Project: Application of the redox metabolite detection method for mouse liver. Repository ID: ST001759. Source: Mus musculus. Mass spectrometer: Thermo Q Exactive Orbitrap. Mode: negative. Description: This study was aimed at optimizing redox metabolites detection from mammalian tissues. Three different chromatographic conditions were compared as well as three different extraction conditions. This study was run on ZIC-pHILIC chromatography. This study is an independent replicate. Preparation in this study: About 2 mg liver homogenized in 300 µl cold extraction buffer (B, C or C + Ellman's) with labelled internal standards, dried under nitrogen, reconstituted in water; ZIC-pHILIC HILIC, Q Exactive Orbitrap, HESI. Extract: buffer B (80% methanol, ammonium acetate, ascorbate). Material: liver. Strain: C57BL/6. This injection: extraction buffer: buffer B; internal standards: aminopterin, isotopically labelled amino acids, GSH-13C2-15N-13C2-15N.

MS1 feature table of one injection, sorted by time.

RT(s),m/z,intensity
242,92.026,2.3e4
242,292.192,2.1e4
244,130.999,4.5e4
244,157.051,3.9e4
244,125.900,3.4e4
244,154.015,2.9e4
244,144.976,2.2e4
244,93.018,2.2e4
244,145.087,2.0e4
244,141.056,2.0e4
245,179.056,2.7e4
245,127.051,2.4e4
245,221.182,2.3e4
245,162.093,2.3e4
245,294.904,2.2e4
247,142.999,3.3e4
247,159.067,2.8e4
247,125.024,2.6e4
247,141.938,2.4e4
248,288.072,3.8e4
248,266.089,3.6e4
248,321.211,2.6e4
248,222.915,2.2e4
250,160.062,1.4e5
250,96.977,1.2e5
250,132.013,1.1e5
250,93.001,2.6e4
250,221.118,2.6e4
250,233.191,2.1e4
250,153.067,2.1e4
251,131.036,7.0e4
251,215.104,4.8e4
251,208.029,3.2e4
251,125.900,2.8e4
251,156.942,2.7e4
251,141.056,2.6e4
251,105.046,2.5e4
251,94.993,2.4e4
251,111.056,2.2e4
253,249.063,6.4e4
253,162.960,3.7e4
253,180.034,3.2e4
253,173.118,2.5e4
253,164.955,2.5e4
253,191.108,2.5e4
253,422.094,2.0e4
254,133.014,6.8e4
254,131.071,4.0e4
254,158.046,3.6e4
254,149.061,2.5e4
254,105.056,2.4e4
254,236.096,2.3e4
254,213.015,2.3e4
254,381.232,2.2e4
254,265.163,2.1e4
254,117.929,2.0e4
256,71.014,1.3e5
257,110.976,4.1e4
257,189.004,3.2e4
257,221.067,2.7e4
257,165.997,2.5e4
257,187.062,2.3e4
259,126.020,6.6e4
259,194.906,6.4e4
259,179.056,3.0e4
259,157.051,2.5e4
259,176.047,2.3e4
260,105.936,7.4e4
260,244.985,3.3e4
260,199.134,2.7e4
260,133.066,2.5e4
260,159.103,2.5e4
260,214.036,2.3e4
260,183.139,2.2e4
260,165.067,2.1e4
260,170.997,2.0e4
260,133.041,2.0e4
262,190.036,7.4e4
262,221.030,5.0e4
262,125.900,3.0e4
262,268.236,2.7e4
262,93.018,2.4e4
262,90.028,2.2e4
262,138.056,2.1e4
263,220.147,4.2e4
263,218.013,3.0e4
263,200.020,2.0e4
265,134.036,2.7e4
265,213.015,2.3e4
265,465.304,2.2e4
266,762.513,3.4e4
266,169.062,2.7e4
266,172.025,2.4e4
266,156.943,2.4e4
266,341.196,2.1e4
266,170.082,2.0e4
268,125.900,3.8e4
268,250.057,2.9e4
268,227.129,2.7e4
268,91.030,2.1e4
268,93.001,2.1e4
269,220.936,3.5e4
269,213.143,2.8e4
269,94.977,2.7e4
269,222.915,2.4e4
271,204.913,7.7e4
271,154.947,4.8e4
271,142.015,3.5e4
271,207.012,3.5e4
271,86.025,3.0e4
271,112.988,2.5e4
271,162.093,2.3e4
271,92.025,2.3e4
271,191.108,2.0e4
272,131.036,4.3e4
272,127.040,2.4e4
272,139.077,2.3e4
274,215.067,8.1e4
274,168.014,4.0e4
274,249.098,3.1e4
274,184.938,3.0e4
274,238.128,3.0e4
274,93.009,2.9e4
274,163.040,2.8e4
274,93.019,2.3e4
274,260.929,2.2e4
275,173.009,1.0e5
275,130.051,8.1e4
275,207.139,3.4e4
275,125.900,3.3e4
275,82.954,3.2e4
275,188.000,2.7e4
275,310.878,2.4e4
275,145.014,2.3e4
275,145.087,2.3e4
275,173.118,2.3e4
275,293.143,2.1e4
275,88.988,2.1e4
277,103.999,5.6e4
277,167.021,4.5e4
277,425.124,2.7e4
277,149.036,2.2e4
277,280.903,2.2e4
277,136.943,2.1e4
278,251.079,2.9e4
278,96.977,1.2e5
278,182.010,3.4e4
278,234.158,3.1e4
278,190.072,2.6e4
278,211.134,2.5e4
280,114.936,1.3e5
280,145.051,9.6e4
280,213.041,4.0e4
280,320.896,3.0e4
280,125.061,2.5e4
281,125.900,4.7e4
281,187.109,2.8e4
281,156.943,2.7e4
281,167.046,2.4e4
281,86.025,2.2e4
281,197.155,2.1e4
281,395.390,2.1e4
283,199.134,2.6e4
283,136.975,2.4e4
283,126.092,2.1e4
284,137.967,4.9e4
284,410.088,3.9e4
284,249.171,2.3e4
284,149.036,2.1e4
284,218.013,2.1e4
286,115.004,1.4e5
286,202.036,9.9e4
286,196.029,6.8e4
286,196.011,4.9e4
286,112.052,4.1e4
286,211.025,3.2e4
286,108.046,2.6e4
286,169.062,2.4e4
286,114.056,2.2e4
287,131.036,3.6e4
287,83.014,3.0e4
287,139.051,2.8e4
287,236.174,2.0e4
287,173.046,2.0e4
289,178.018,6.8e4
289,125.900,3.8e4
289,327.045,2.9e4
289,112.017,2.7e4
289,187.025,2.3e4
289,299.020,2.2e4
289,239.067,2.0e4
289,251.165,2.0e4
290,537.248,3.6e4
290,170.997,3.5e4
290,411.124,3.3e4
290,252.073,2.7e4
290,221.155,2.3e4
290,541.222,2.1e4
290,97.029,2.1e4
290,446.106,2.0e4
292,555.240,5.0e4
292,408.142,1.3e5
292,147.045,7.9e4
292,281.018,6.7e4
292,411.110,5.0e4
292,232.925,2.6e4
292,97.041,2.2e4
293,583.271,3.6e4
293,114.936,1.2e5
293,321.011,4.9e4
293,133.014,4.8e4
293,173.096,2.6e4
293,187.062,2.5e4
293,495.118,2.3e4
293,75.045,2.3e4
293,146.036,2.2e4
293,251.096,2.0e4
293,381.007,2.0e4
293,531.096,2.0e4
295,569.255,7.1e4
295,509.218,6.0e4
295,136.974,2.9e4
295,255.032,2.6e4
295,145.014,2.3e4
295,309.034,2.2e4
295,155.046,2.1e4
295,418.169,2.0e4
295,130.087,2.0e4
295,556.243,2.0e4
297,425.014,4.0e4
297,509.114,3.8e4
297,200.057,2.5e4
297,201.077,2.2e4
297,94.030,2.2e4
297,236.105,2.1e4
297,463.085,2.0e4
298,371.009,6.7e4
298,125.900,4.3e4
298,365.047,3.0e4
298,294.135,2.8e4
298,268.236,2.6e4
298,386.983,2.5e4
298,93.001,2.5e4
298,446.996,2.2e4
298,411.002,2.2e4
298,253.145,2.1e4
300,201.058,3.7e4
300,232.925,3.2e4
300,175.013,2.6e4
300,136.052,2.4e4
300,156.942,2.3e4
301,114.936,1.3e5
301,341.080,4.7e4
301,250.057,4.2e4
301,183.103,3.6e4
301,131.036,3.4e4
301,201.113,3.2e4
301,277.145,3.1e4
301,93.018,3.0e4
301,269.212,2.6e4
301,150.067,2.2e4
303,373.042,5.6e4
303,294.904,2.5e4
303,191.108,2.4e4
303,182.989,2.2e4
304,180.989,3.5e4
304,324.094,3.0e4
304,159.067,2.6e4
304,842.561,2.5e4
304,93.019,2.3e4
304,236.078,2.0e4
306,89.020,1.3e5
306,320.092,6.3e4
306,431.587,5.3e4
306,96.970,3.6e4
306,199.134,3.1e4
306,156.943,3.1e4
306,221.118,2.3e4
306,125.061,2.1e4
307,114.936,1.2e5
307,89.015,1.1e5
307,71.014,1.0e5
307,254.698,9.7e4
307,89.014,4.2e4
307,333.094,3.9e4
307,157.034,3.5e4
307,221.182,3.1e4
307,173.082,2.9e4
307,80.012,2.4e4
307,236.174,2.1e4
307,379.101,2.0e4
307,280.903,2.0e4
307,334.896,2.0e4
309,201.024,1.1e5
309,188.939,1.0e5
309,125.024,4.0e4
309,170.082,2.8e4
309,105.056,2.5e4
309,466.988,2.4e4
310,89.047,9.5e4
310,198.954,7.1e4
310,155.072,4.0e4
310,298.157,3.8e4
310,222.915,3.2e4
310,211.134,2.5e4
310,267.144,2.2e4
312,96.009,7.7e4
312,192.998,5.9e4
312,270.975,5.6e4
312,232.925,3.7e4
312,343.069,3.6e4
312,141.056,3.6e4
312,194.906,3.0e4
312,432.089,2.2e4
313,189.058,1.1e5
313,115.021,9.9e4
313,160.062,6.7e4
313,298.990,5.4e4
313,124.007,5.1e4
313,241.145,4.1e4
313,100.040,3.4e4
313,331.000,3.2e4
313,310.878,3.1e4
313,344.036,3.0e4
313,302.970,2.9e4
313,236.998,2.4e4
313,127.040,2.3e4
313,381.375,2.3e4
313,292.192,2.2e4
313,267.388,2.1e4
313,227.129,2.1e4
315,220.009,5.5e4
315,131.036,4.6e4
315,187.061,3.8e4
315,96.970,3.7e4
315,283.256,2.7e4
315,316.011,2.6e4
315,136.028,2.5e4
315,373.986,2.5e4
315,167.058,2.2e4
315,341.115,2.1e4
315,267.144,2.1e4
315,235.082,2.0e4
315,431.030,2.0e4
316,284.998,2.7e4
316,207.012,3.6e4
316,188.061,2.7e4
316,132.929,2.7e4
316,313.165,2.6e4
316,278.952,2.4e4
316,215.093,2.0e4
318,197.006,1.1e5
318,288.986,4.8e4
318,125.900,4.3e4
318,294.904,3.5e4
318,149.061,2.5e4
318,301.057,2.4e4
318,360.888,2.3e4
318,358.041,2.2e4
318,397.227,2.1e4
318,339.327,2.1e4
319,89.029,9.1e4
319,164.955,4.3e4
319,293.052,3.6e4
319,262.153,3.3e4
319,163.077,2.3e4
319,139.076,2.0e4
321,818.560,1.2e5
321,342.568,1.0e5
321,131.036,3.3e4
321,262.977,2.8e4
321,163.025,2.6e4
321,223.009,2.2e4
321,103.004,2.1e4
322,320.896,3.4e4
322,105.046,2.8e4
322,253.145,2.0e4
324,146.966,7.0e4
324,276.932,2.8e4
324,236.105,2.5e4
324,184.938,2.2e4
324,80.012,2.1e4
324,123.009,2.0e4
324,180.034,2.0e4
325,228.932,8.9e4
325,686.146,5.1e4
325,131.071,3.1e4
325,139.051,2.1e4
327,196.011,4.1e4
327,255.032,2.7e4
327,199.134,2.1e4
327,221.155,2.1e4
327,268.236,2.0e4
328,125.900,3.5e4
328,156.943,2.9e4
328,151.051,2.8e4
330,206.950,6.0e4
330,298.914,3.5e4
330,120.057,2.2e4
330,197.155,2.1e4
